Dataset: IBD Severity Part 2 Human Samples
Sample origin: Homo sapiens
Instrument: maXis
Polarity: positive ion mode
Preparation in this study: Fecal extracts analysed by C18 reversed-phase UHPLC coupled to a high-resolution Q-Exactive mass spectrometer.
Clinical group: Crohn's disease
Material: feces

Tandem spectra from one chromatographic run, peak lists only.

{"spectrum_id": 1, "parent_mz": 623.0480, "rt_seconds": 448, "ms2": [[558.016,32],[541.006,11],[540.007,100],[478.992,5],[477.989,38],[475.993,20],[457.981,5],[455.989,16],[415.972,15],[413.976,10],[393.969,18],[351.963,8],[331.955,12],[289.943,6]]}

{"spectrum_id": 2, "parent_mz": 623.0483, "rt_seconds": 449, "ms2": [[558.017,31],[541.013,9],[540.007,100],[477.989,31],[475.992,22],[457.984,5],[455.987,17],[415.974,10],[413.978,10],[393.973,16],[351.958,6],[331.959,8],[290.929,5],[289.943,8]]}

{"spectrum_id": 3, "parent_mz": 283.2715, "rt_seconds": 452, "ms2": [[167.142,14],[149.133,14],[139.112,17],[135.117,30],[125.096,8],[123.118,11],[121.102,53],[111.117,10],[111.081,21],[109.102,27],[108.091,8],[107.086,71],[97.101,50],[97.066,73],[96.089,11],[95.086,69],[94.076,11],[93.070,91],[91.055,43],[85.103,13],[83.086,52],[83.050,14],[81.071,83],[79.055,61],[73.067,16],[71.086,20],[69.071,100],[67.054,35]]}

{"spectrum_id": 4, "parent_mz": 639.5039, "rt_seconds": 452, "ms2": [[376.245,11],[375.244,35],[359.239,3],[358.233,19],[357.231,100],[340.226,10],[339.221,59],[321.212,6]]}

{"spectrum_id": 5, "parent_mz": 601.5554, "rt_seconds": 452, "ms2": [[284.265,19],[283.264,100],[266.258,16],[265.252,80],[248.243,9],[247.243,87],[223.204,8],[205.197,7],[199.170,12],[195.177,13],[191.184,7],[186.158,7],[185.152,19],[181.158,17],[177.163,12],[171.137,11],[167.143,11],[163.148,13],[157.122,17],[149.133,16],[135.118,13],[129.090,9],[125.096,19],[115.076,9],[111.079,9],[109.101,10],[97.066,7],[85.102,17]]}

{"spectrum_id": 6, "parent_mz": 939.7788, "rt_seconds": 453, "ms2": [[644.006,2],[641.491,11],[640.491,45],[639.485,100],[376.245,2],[375.244,4],[357.233,8],[345.240,7],[339.222,2]]}

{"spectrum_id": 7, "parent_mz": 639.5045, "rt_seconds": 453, "ms2": [[376.248,10],[375.242,49],[359.236,6],[358.237,23],[357.232,100],[341.226,4],[340.222,13],[339.222,66],[322.215,5],[321.211,15]]}

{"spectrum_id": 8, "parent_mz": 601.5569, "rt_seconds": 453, "ms2": [[284.265,25],[283.264,62],[266.255,15],[265.254,100],[248.248,16],[247.241,76],[213.184,8],[209.192,10],[205.196,8],[199.169,9],[195.176,7],[191.178,6],[185.152,12],[181.157,12],[177.164,10],[171.136,6],[167.144,13],[163.150,27],[157.123,9],[153.127,8],[149.133,22],[139.113,23],[135.119,13],[129.091,9],[125.134,6],[125.096,8],[83.086,6],[71.086,7]]}

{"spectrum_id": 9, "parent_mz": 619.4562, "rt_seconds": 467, "ms2": [[559.018,4],[558.015,34],[541.007,10],[540.007,100],[494.000,3],[478.989,5],[477.989,47],[475.994,22],[457.985,6],[455.989,18],[416.961,3],[415.974,15],[414.961,3],[413.979,13],[395.967,5],[393.971,21],[373.965,4],[351.965,5],[349.963,3],[331.955,9],[329.957,4],[309.949,4],[290.930,3],[289.944,5],[287.946,3],[248.980,3],[245.938,3],[165.093,4]]}

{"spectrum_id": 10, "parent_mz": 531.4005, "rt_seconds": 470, "ms2": [[336.880,100],[169.086,93],[138.093,88],[117.959,97],[90.977,84]]}

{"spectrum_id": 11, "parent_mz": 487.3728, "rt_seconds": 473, "ms2": [[337.211,100],[309.169,61]]}

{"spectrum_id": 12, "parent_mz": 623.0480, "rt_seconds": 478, "ms2": [[558.016,33],[541.010,10],[540.006,100],[478.990,6],[477.992,35],[475.991,18],[457.978,4],[455.988,15],[415.975,13],[413.976,10],[395.964,5],[393.969,18],[351.960,6],[331.953,6],[329.959,5]]}

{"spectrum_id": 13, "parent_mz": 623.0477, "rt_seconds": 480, "ms2": [[558.014,37],[541.008,11],[540.005,100],[478.992,5],[477.990,40],[475.993,19],[455.990,11],[415.973,11],[413.976,14],[395.965,6],[393.971,15],[331.955,8],[289.944,5]]}

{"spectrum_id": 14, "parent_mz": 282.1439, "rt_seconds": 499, "ms2": [[252.126,100],[243.124,10],[241.125,11],[233.109,5],[231.120,24],[229.124,13],[229.099,5],[226.101,9],[223.122,21],[222.117,79],[221.087,7],[215.108,29],[214.105,9],[209.105,7],[208.101,22],[207.094,15],[200.083,8],[143.996,8]]}

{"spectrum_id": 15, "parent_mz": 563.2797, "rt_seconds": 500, "ms2": [[504.254,100]]}

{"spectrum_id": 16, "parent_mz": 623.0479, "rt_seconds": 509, "ms2": [[559.018,4],[558.016,26],[541.007,9],[540.006,100],[478.988,7],[477.990,36],[475.996,19],[457.984,7],[455.988,21],[415.975,15],[413.978,8],[395.962,4],[393.970,18],[352.947,5],[351.963,6],[333.954,4],[331.956,9],[290.928,4],[289.945,4],[287.951,5],[274.935,3],[245.935,5]]}

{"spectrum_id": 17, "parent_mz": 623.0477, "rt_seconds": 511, "ms2": [[558.018,36],[541.012,13],[540.007,100],[477.989,43],[475.992,17],[457.980,6],[455.989,18],[415.974,11],[413.977,9],[393.972,19],[331.956,6]]}

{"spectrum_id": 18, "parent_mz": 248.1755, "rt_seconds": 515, "ms2": [[246.244,4],[221.147,5],[206.142,5],[165.110,6],[148.087,17],[134.977,4],[125.089,12],[124.087,100],[108.064,3],[107.085,4],[107.061,5],[93.072,4],[91.055,5],[83.059,4]]}

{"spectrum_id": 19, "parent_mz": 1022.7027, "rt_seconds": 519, "ms2": [[1005.690,5],[1004.684,7],[995.676,6],[954.533,5],[923.612,5],[910.596,13],[909.586,5],[796.506,5],[780.523,5],[779.495,5],[751.491,7],[686.458,24],[685.452,100],[682.484,10],[681.476,11],[667.445,6],[663.472,15],[585.427,6],[582.413,18],[554.357,6],[536.345,6],[451.307,7],[442.275,6],[441.273,24],[423.255,6],[328.195,6],[227.172,5],[226.954,5]]}

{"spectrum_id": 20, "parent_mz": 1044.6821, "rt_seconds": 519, "ms2": [[1044.658,100],[1043.714,4]]}

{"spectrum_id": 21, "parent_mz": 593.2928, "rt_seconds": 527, "ms2": [[591.462,21],[591.338,20],[591.262,47],[590.412,29],[541.358,15],[535.262,20],[534.258,65],[533.255,100],[533.178,14],[521.260,14],[462.240,22],[461.233,21],[394.886,15],[321.872,16],[285.814,16],[277.139,17],[262.927,19],[258.919,14],[252.881,14],[245.021,18],[242.852,16],[203.036,20],[200.950,27],[184.889,50],[107.968,17],[90.977,19],[82.945,36],[80.948,56]]}

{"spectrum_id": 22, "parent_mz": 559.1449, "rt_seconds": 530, "ms2": [[299.061,100],[82.944,73]]}

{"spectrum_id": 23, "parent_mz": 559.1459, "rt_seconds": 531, "ms2": [[474.396,69],[357.074,100],[225.043,94],[184.888,100],[80.951,74],[73.049,76]]}

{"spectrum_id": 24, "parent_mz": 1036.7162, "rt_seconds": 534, "ms2": [[1033.502,8],[1020.678,14],[1019.717,10],[1018.678,10],[937.635,14],[923.610,9],[905.595,22],[896.628,8],[810.524,9],[711.458,13],[695.490,24],[695.427,7],[687.456,8],[686.451,39],[685.446,100],[667.441,17],[597.423,9],[596.427,16],[579.427,9],[578.426,8],[572.372,8],[561.414,7],[483.347,9],[441.264,10],[395.263,11],[342.211,12],[328.188,8]]}

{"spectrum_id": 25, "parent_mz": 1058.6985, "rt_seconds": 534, "ms2": [[1058.850,2],[1058.673,100]]}

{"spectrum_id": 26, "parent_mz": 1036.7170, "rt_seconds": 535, "ms2": [[1020.693,5],[1019.684,10],[1018.676,16],[1009.695,7],[924.624,7],[923.596,6],[905.619,7],[824.535,6],[811.527,6],[810.517,5],[808.588,6],[696.496,7],[695.482,10],[686.451,48],[685.451,100],[677.507,6],[667.438,8],[639.453,6],[597.430,5],[596.433,17],[579.417,5],[578.417,9],[572.364,6],[554.358,14],[526.360,5],[483.343,11],[441.273,23],[86.099,5]]}

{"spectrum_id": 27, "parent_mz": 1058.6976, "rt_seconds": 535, "ms2": [[637.391,100]]}

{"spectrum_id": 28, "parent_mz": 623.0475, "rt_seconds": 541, "ms2": [[558.014,31],[541.008,12],[540.006,100],[477.990,39],[475.997,16],[457.987,8],[455.983,20],[415.974,15],[413.979,14],[393.971,22],[353.957,5],[331.956,10],[291.939,5]]}

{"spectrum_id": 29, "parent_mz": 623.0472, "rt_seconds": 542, "ms2": [[558.018,29],[541.009,12],[540.006,100],[477.989,35],[475.995,16],[455.989,20],[415.973,13],[413.978,11],[395.965,5],[393.970,17],[353.959,5],[351.961,5],[333.954,4],[331.955,10],[291.942,5],[289.943,4],[125.993,6]]}

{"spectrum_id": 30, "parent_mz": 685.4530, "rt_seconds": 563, "ms2": [[242.847,53],[237.107,100],[193.088,60]]}
